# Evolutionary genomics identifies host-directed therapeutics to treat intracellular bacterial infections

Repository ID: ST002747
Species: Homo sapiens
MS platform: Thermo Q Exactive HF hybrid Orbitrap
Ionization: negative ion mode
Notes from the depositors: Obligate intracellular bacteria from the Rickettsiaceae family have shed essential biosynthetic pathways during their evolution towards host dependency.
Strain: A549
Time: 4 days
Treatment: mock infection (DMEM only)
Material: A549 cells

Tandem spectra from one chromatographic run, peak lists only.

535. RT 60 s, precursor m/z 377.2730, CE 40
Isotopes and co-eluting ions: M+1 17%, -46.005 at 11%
{"mz_array": [301.7843, 88.7396, 56.4209, 75.4809, 91.4061, 50.0327, 93.0031, 53.5380, 79.4494, 52.7628], "intensity_array": [1.00, 0.47, 0.45, 0.44, 0.44, 0.43, 0.42, 0.41, 0.41, 0.40]}

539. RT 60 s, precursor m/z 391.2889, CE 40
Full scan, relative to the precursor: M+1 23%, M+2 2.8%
{"mz_array": [59.0125, 301.7895, 85.0725, 99.8941], "intensity_array": [1.00, 0.09, 0.04, 0.03]}

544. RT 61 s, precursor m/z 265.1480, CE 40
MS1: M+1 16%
{"mz_array": [265.1479, 96.9588, 157.6182, 69.8478, 99.0845], "intensity_array": [1.00, 0.88, 0.06, 0.06, 0.05]}

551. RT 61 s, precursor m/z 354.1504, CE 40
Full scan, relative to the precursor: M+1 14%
{"mz_array": [99.9247, 354.1501, 301.7982, 88.0557], "intensity_array": [1.00, 0.61, 0.09, 0.05]}

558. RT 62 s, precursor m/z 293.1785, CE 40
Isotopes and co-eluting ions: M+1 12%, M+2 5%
{"mz_array": [293.1790, 96.9589, 221.1543, 193.1585, 236.1056, 220.1465, 136.0883, 192.1153, 249.1871, 79.9558, 116.8674, 114.9072, 125.0238], "intensity_array": [1.00, 0.84, 0.31, 0.21, 0.17, 0.15, 0.14, 0.08, 0.07, 0.04, 0.03, 0.03, 0.02]}

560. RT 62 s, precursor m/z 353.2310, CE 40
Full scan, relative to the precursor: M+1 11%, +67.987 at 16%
{"mz_array": [271.2278, 225.2222, 202.9864, 109.9893, 73.0266, 302.7969, 195.9732, 63.9847], "intensity_array": [1.00, 0.43, 0.10, 0.09, 0.09, 0.08, 0.08, 0.07]}

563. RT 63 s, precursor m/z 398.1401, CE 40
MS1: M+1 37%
{"mz_array": [99.9245, 354.1482, 301.8031, 301.7702, 216.9146, 187.1486, 111.0211, 126.8717], "intensity_array": [1.00, 0.67, 0.24, 0.16, 0.14, 0.13, 0.12, 0.12]}

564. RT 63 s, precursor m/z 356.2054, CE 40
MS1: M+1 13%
{"mz_array": [61.9871, 356.2060, 271.2294, 301.8036, 225.2223, 301.7700, 251.2939], "intensity_array": [1.00, 0.30, 0.18, 0.14, 0.13, 0.09, 0.09]}

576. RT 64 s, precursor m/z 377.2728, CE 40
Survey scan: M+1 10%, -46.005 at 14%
{"mz_array": [301.7832, 83.0238, 96.0525, 238.2607, 95.0017, 81.9460, 290.9337], "intensity_array": [1.00, 0.83, 0.40, 0.38, 0.34, 0.33, 0.32]}

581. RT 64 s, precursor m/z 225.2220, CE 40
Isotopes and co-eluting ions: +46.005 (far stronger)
{"mz_array": [225.2221, 215.2550, 121.1123, 57.0335], "intensity_array": [1.00, 0.08, 0.07, 0.06]}

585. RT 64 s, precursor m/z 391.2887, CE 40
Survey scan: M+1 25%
{"mz_array": [59.0125, 301.7982, 107.4541, 50.4661, 339.2024], "intensity_array": [1.00, 0.06, 0.05, 0.04, 0.04]}

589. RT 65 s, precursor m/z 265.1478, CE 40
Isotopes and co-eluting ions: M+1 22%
{"mz_array": [265.1481, 96.9591, 59.0662, 263.2707, 242.1295, 210.1042], "intensity_array": [1.00, 0.92, 0.08, 0.07, 0.07, 0.07]}

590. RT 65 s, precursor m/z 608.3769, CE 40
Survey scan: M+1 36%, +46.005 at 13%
{"mz_array": [99.9245, 356.1661, 301.7954, 408.7713, 104.8950], "intensity_array": [1.00, 0.27, 0.26, 0.19, 0.13]}

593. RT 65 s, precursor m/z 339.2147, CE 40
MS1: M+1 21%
{"mz_array": [271.2285, 183.0115, 225.2217, 301.8036, 52.0346], "intensity_array": [1.00, 0.58, 0.48, 0.22, 0.14]}

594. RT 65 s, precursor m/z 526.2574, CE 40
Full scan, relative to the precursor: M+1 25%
{"mz_array": [301.2192, 78.9581, 301.7968, 317.1153], "intensity_array": [1.00, 0.30, 0.26, 0.21]}

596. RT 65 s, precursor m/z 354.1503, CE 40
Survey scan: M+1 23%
{"mz_array": [99.9246, 354.1501, 115.9199, 272.2312], "intensity_array": [1.00, 0.70, 0.09, 0.06]}

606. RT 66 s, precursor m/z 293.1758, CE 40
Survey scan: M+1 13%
{"mz_array": [221.1544, 293.1777, 193.1590, 236.1053, 220.1459, 136.0889, 192.1159, 96.9590, 177.0910, 249.1863, 274.8848, 71.0127, 225.9197, 78.8978, 88.9161], "intensity_array": [1.00, 0.85, 0.72, 0.63, 0.47, 0.40, 0.29, 0.21, 0.18, 0.15, 0.11, 0.11, 0.09, 0.09, 0.08]}

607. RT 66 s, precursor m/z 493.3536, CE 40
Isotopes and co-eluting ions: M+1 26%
{"mz_array": [59.0126, 372.1309, 301.7802, 74.1371, 54.4468, 213.5437, 173.6245, 65.6160, 73.3177], "intensity_array": [1.00, 0.24, 0.23, 0.22, 0.21, 0.21, 0.20, 0.20, 0.18]}

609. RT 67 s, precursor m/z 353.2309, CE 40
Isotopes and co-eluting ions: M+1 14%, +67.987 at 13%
{"mz_array": [271.2273, 225.2226, 301.7809, 96.9591, 144.0450, 75.0668], "intensity_array": [1.00, 0.61, 0.23, 0.15, 0.12, 0.11]}

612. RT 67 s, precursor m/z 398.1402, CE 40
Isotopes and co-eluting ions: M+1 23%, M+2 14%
{"mz_array": [99.9245, 354.1515, 301.7950, 204.9944], "intensity_array": [1.00, 0.95, 0.47, 0.25]}

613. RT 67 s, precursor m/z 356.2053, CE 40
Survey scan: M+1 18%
{"mz_array": [61.9871, 301.7795, 356.2060, 225.2222, 310.8443, 89.8734, 69.0755], "intensity_array": [1.00, 0.30, 0.30, 0.20, 0.14, 0.13, 0.13]}

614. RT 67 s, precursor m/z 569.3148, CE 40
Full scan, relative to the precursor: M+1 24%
{"mz_array": [485.2845, 301.7764, 301.8107, 421.3083, 457.3184, 84.0869], "intensity_array": [1.00, 0.23, 0.18, 0.15, 0.13, 0.12]}

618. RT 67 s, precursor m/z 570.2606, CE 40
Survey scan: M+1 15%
{"mz_array": [485.2820, 570.2652, 486.2850, 469.2503, 301.8057, 86.0235, 62.9631, 301.7705, 486.2190, 53.9201, 160.9702, 78.9579, 67.9426, 117.9779, 60.0107], "intensity_array": [1.00, 0.26, 0.21, 0.09, 0.09, 0.04, 0.04, 0.04, 0.04, 0.04, 0.04, 0.04, 0.03, 0.03, 0.03]}

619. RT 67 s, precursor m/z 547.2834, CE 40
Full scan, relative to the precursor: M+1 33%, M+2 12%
{"mz_array": [485.2841, 301.7972, 281.9990, 142.0345], "intensity_array": [1.00, 0.18, 0.14, 0.14]}

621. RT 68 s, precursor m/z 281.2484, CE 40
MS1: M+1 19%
{"mz_array": [281.2485, 76.9286], "intensity_array": [1.00, 0.01]}

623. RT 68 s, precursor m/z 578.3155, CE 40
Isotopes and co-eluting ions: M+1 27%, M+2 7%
{"mz_array": [485.2823, 469.2486, 301.8102, 485.3606, 417.7847, 239.0730, 53.9195, 182.8434, 96.0683], "intensity_array": [1.00, 0.09, 0.05, 0.05, 0.05, 0.04, 0.04, 0.04, 0.04]}

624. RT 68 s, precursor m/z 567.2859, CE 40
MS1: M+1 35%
{"mz_array": [485.2822, 469.2521, 485.3623, 301.8057, 53.9198, 62.9627, 53.9225, 104.0282, 97.0344, 485.2071], "intensity_array": [1.00, 0.09, 0.04, 0.03, 0.03, 0.03, 0.02, 0.02, 0.02, 0.02]}

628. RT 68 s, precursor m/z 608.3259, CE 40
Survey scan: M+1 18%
{"mz_array": [485.2827, 301.8009, 122.0346, 255.2326, 177.0276, 56.8973], "intensity_array": [1.00, 0.22, 0.07, 0.07, 0.06, 0.06]}

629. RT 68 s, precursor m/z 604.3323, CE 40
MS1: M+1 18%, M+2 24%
{"mz_array": [485.2830, 301.8004, 396.7996, 564.0402], "intensity_array": [1.00, 0.18, 0.13, 0.11]}

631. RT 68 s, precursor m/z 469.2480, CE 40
{"mz_array": [469.2509, 301.8009, 62.9631, 111.0076, 142.0088, 201.8251, 75.9094], "intensity_array": [1.00, 0.31, 0.10, 0.06, 0.06, 0.05, 0.05]}

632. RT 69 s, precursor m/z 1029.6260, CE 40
{"mz_array": [485.2827, 469.2512, 301.7921], "intensity_array": [1.00, 0.09, 0.03]}

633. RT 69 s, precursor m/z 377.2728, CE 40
{"mz_array": [301.7920, 373.6903, 61.0091, 91.9666, 123.8823], "intensity_array": [1.00, 0.30, 0.25, 0.23, 0.23]}

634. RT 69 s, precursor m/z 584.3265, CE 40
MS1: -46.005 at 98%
{"mz_array": [485.2852, 486.2821, 579.7455, 301.7887, 303.3407, 548.7294, 108.8768, 114.9021], "intensity_array": [1.00, 0.31, 0.29, 0.26, 0.23, 0.23, 0.22, 0.21]}

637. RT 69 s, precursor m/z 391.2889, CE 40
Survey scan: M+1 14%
{"mz_array": [59.0126, 301.7725, 301.8156, 86.0260], "intensity_array": [1.00, 0.12, 0.10, 0.04]}

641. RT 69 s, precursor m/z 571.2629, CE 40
{"mz_array": [486.2862, 487.2906, 571.2646, 301.7767, 470.2567, 301.8102, 485.2835, 62.9628, 69.0125], "intensity_array": [1.00, 0.23, 0.21, 0.13, 0.13, 0.12, 0.09, 0.08, 0.06]}

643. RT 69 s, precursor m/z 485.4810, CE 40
{"mz_array": [469.2513, 62.9628, 53.9194, 421.3134, 78.9578, 280.1237, 53.9228, 301.7859, 470.2597, 428.2087], "intensity_array": [1.00, 0.57, 0.30, 0.26, 0.21, 0.20, 0.19, 0.12, 0.07, 0.06]}

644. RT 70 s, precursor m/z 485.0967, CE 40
{"mz_array": [469.2511, 62.9629, 78.9579, 53.9195, 280.1226, 421.3111, 53.9228, 470.2572, 301.7898], "intensity_array": [1.00, 0.48, 0.28, 0.27, 0.20, 0.18, 0.14, 0.08, 0.07]}

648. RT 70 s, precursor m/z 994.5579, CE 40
{"mz_array": [485.2824, 486.2838, 994.5609, 301.8097, 469.2521, 470.2573, 826.1493, 703.9626, 73.0988], "intensity_array": [1.00, 0.89, 0.56, 0.14, 0.13, 0.11, 0.11, 0.11, 0.09]}

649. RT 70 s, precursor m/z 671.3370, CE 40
{"mz_array": [485.2838, 486.2884, 69.3428, 358.5843, 124.5731, 451.3311, 130.7995, 50.6267], "intensity_array": [1.00, 0.87, 0.45, 0.41, 0.36, 0.36, 0.36, 0.33]}

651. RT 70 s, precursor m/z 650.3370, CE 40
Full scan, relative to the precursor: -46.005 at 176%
{"mz_array": [485.2809, 486.2858, 301.7947, 390.2631, 167.1135, 469.2513, 597.6008], "intensity_array": [1.00, 0.38, 0.25, 0.13, 0.11, 0.11, 0.10]}

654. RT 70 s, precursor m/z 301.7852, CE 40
{"mz_array": [136.4686, 74.9732, 90.9704, 98.3183], "intensity_array": [1.00, 0.91, 0.88, 0.84]}

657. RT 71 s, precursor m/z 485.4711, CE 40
{"mz_array": [469.2513, 62.9628, 53.9194, 421.3115, 53.9228, 78.9578, 280.1236, 301.7894, 470.2546], "intensity_array": [1.00, 0.45, 0.33, 0.23, 0.22, 0.22, 0.19, 0.08, 0.07]}

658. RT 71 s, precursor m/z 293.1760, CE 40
{"mz_array": [221.1542, 236.1047, 293.1777, 193.1587, 220.1452, 136.0885, 192.1157, 249.1868, 96.9593, 263.1259], "intensity_array": [1.00, 0.71, 0.70, 0.58, 0.45, 0.41, 0.38, 0.26, 0.18, 0.10]}

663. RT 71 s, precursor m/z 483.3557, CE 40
{"mz_array": [61.9871, 301.7941, 269.7191, 120.8991], "intensity_array": [1.00, 0.29, 0.16, 0.15]}

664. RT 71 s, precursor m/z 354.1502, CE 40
{"mz_array": [99.9247, 354.1498, 301.7934, 84.8917, 57.0721], "intensity_array": [1.00, 0.62, 0.12, 0.11, 0.09]}

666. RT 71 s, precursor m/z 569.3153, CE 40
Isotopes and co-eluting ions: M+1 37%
{"mz_array": [485.2820, 301.7968, 126.9001, 101.0984, 404.1094, 204.7700], "intensity_array": [1.00, 0.29, 0.17, 0.16, 0.15, 0.15]}

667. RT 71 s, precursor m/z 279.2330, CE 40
{"mz_array": [279.2325, 123.9413, 94.5717, 111.0183, 71.2442, 64.1035, 65.2660], "intensity_array": [1.00, 0.07, 0.06, 0.06, 0.06, 0.06, 0.06]}

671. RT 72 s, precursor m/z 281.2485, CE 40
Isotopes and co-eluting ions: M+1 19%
{"mz_array": [281.2484, 70.3105], "intensity_array": [1.00, 0.01]}

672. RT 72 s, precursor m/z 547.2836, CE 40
{"mz_array": [301.8051, 221.8284, 86.9835, 260.7572], "intensity_array": [1.00, 0.43, 0.39, 0.37]}

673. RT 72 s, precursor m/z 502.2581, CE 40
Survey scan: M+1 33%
{"mz_array": [277.2174, 78.9578, 301.8010, 170.9990, 72.0312, 113.8595, 396.7394, 61.8954], "intensity_array": [1.00, 0.21, 0.19, 0.11, 0.11, 0.11, 0.11, 0.10]}

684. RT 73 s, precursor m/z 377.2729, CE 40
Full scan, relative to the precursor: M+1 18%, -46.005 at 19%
{"mz_array": [301.8054, 301.7726, 193.7744, 62.9025], "intensity_array": [1.00, 0.71, 0.53, 0.40]}

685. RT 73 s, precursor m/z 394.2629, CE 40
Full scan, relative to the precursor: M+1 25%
{"mz_array": [301.7923, 61.9872, 169.7325, 164.5598, 58.1826, 135.2711, 118.6422, 72.5005, 55.1284], "intensity_array": [1.00, 0.73, 0.28, 0.26, 0.26, 0.24, 0.24, 0.23, 0.21]}

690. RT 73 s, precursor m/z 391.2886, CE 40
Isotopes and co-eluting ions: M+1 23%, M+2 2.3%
{"mz_array": [59.0125, 119.4098, 66.2190], "intensity_array": [1.00, 0.03, 0.03]}

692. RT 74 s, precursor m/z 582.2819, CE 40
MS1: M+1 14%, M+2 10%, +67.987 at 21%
{"mz_array": [303.2334, 301.7889, 500.2811, 78.9578, 329.7885], "intensity_array": [1.00, 0.72, 0.42, 0.33, 0.19]}

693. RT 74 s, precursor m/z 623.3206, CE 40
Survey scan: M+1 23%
{"mz_array": [78.9579, 623.3148, 301.7782, 152.9949, 307.2625, 335.9764, 227.7801, 281.8818, 250.7908, 266.1541, 51.9596, 307.2208], "intensity_array": [1.00, 0.98, 0.87, 0.75, 0.63, 0.35, 0.33, 0.33, 0.33, 0.33, 0.29, 0.28]}

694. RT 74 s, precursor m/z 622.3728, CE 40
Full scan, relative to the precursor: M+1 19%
{"mz_array": [83.0493, 255.2340, 301.8012, 61.9869, 301.7664, 78.9578, 61.0628, 147.1082, 81.0334], "intensity_array": [1.00, 0.75, 0.64, 0.43, 0.35, 0.28, 0.27, 0.27, 0.26]}

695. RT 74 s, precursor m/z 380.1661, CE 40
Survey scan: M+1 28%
{"mz_array": [99.9247, 380.1659, 301.7925, 277.2918, 243.2058], "intensity_array": [1.00, 0.49, 0.15, 0.09, 0.09]}

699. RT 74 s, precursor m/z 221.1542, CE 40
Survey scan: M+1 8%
{"mz_array": [221.1541, 205.1220, 161.8375, 76.0437], "intensity_array": [1.00, 0.02, 0.01, 0.01]}

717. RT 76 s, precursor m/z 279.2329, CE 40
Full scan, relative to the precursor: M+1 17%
{"mz_array": [279.2329, 134.4665, 252.5849, 88.4189, 166.9530, 117.9062, 121.6744, 150.5339, 50.6406], "intensity_array": [1.00, 0.08, 0.08, 0.08, 0.07, 0.07, 0.07, 0.07, 0.07]}

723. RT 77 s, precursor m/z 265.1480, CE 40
{"mz_array": [96.9589, 265.1479, 112.8566, 246.2430, 68.0310], "intensity_array": [1.00, 0.95, 0.07, 0.06, 0.05]}

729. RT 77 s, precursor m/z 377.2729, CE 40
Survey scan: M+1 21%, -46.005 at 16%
{"mz_array": [301.7816, 243.3782, 311.9443, 80.0304], "intensity_array": [1.00, 0.61, 0.59, 0.56]}

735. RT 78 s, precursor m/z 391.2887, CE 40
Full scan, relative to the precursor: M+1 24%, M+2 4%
{"mz_array": [59.0125, 301.7923, 331.2663, 136.9667], "intensity_array": [1.00, 0.04, 0.03, 0.03]}

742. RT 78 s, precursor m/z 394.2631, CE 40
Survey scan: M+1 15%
{"mz_array": [61.9875, 301.7905, 86.9559, 89.8840], "intensity_array": [1.00, 0.96, 0.45, 0.43]}

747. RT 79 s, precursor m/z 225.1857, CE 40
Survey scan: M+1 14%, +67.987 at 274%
{"mz_array": [225.1854, 104.6703, 55.1469, 102.2360, 90.1825, 125.4507, 98.5616, 83.0519, 107.4508, 68.1271, 83.4026], "intensity_array": [1.00, 0.07, 0.06, 0.06, 0.06, 0.06, 0.05, 0.05, 0.05, 0.05, 0.05]}

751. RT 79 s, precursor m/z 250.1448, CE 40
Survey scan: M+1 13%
{"mz_array": [250.1449, 234.1130, 61.9872], "intensity_array": [1.00, 0.03, 0.02]}

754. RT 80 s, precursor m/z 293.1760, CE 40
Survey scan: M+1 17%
{"mz_array": [221.1542, 193.1587, 236.1055, 293.1777, 220.1462, 136.0884, 96.9587, 192.1148, 249.1850, 205.1234, 51.9901, 240.1335, 81.0077, 175.9440], "intensity_array": [1.00, 0.84, 0.84, 0.80, 0.69, 0.46, 0.33, 0.32, 0.25, 0.13, 0.12, 0.12, 0.11, 0.10]}

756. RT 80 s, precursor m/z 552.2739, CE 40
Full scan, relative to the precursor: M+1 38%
{"mz_array": [327.2304, 78.9579, 301.7821, 283.2418, 140.0104, 116.9797, 74.9880, 52.0749], "intensity_array": [1.00, 0.48, 0.35, 0.34, 0.32, 0.22, 0.21, 0.18]}

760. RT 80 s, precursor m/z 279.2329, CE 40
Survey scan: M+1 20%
{"mz_array": [279.2326, 107.4536, 81.7483, 51.7005, 62.0455], "intensity_array": [1.00, 0.08, 0.07, 0.06, 0.06]}

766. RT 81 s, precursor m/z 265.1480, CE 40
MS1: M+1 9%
{"mz_array": [96.9589, 265.1481, 96.8160, 95.3658], "intensity_array": [1.00, 0.90, 0.07, 0.05]}

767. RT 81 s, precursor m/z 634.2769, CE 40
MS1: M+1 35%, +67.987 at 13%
{"mz_array": [327.2313, 301.7837, 552.2773, 61.9873, 378.0969, 330.3547, 355.7151, 245.0811, 290.3223, 68.0251], "intensity_array": [1.00, 0.97, 0.71, 0.64, 0.62, 0.59, 0.54, 0.51, 0.47, 0.46]}

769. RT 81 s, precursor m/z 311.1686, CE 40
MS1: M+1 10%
{"mz_array": [311.1684, 183.0121, 301.7885, 206.0035], "intensity_array": [1.00, 0.38, 0.08, 0.08]}

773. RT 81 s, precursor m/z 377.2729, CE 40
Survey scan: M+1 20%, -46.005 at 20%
{"mz_array": [301.7870, 263.2867, 108.8452, 72.9534], "intensity_array": [1.00, 0.51, 0.44, 0.44]}

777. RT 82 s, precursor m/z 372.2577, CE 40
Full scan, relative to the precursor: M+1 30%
{"mz_array": [372.2572, 338.2709, 280.2647, 301.7932, 199.8081, 229.1628, 175.1792, 203.8223], "intensity_array": [1.00, 0.63, 0.54, 0.37, 0.35, 0.33, 0.32, 0.28]}

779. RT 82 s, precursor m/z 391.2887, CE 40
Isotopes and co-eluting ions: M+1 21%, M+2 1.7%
{"mz_array": [59.0126, 301.8140, 301.7774, 331.2687, 126.0697, 166.8004, 84.9122], "intensity_array": [1.00, 0.05, 0.04, 0.03, 0.03, 0.02, 0.02]}
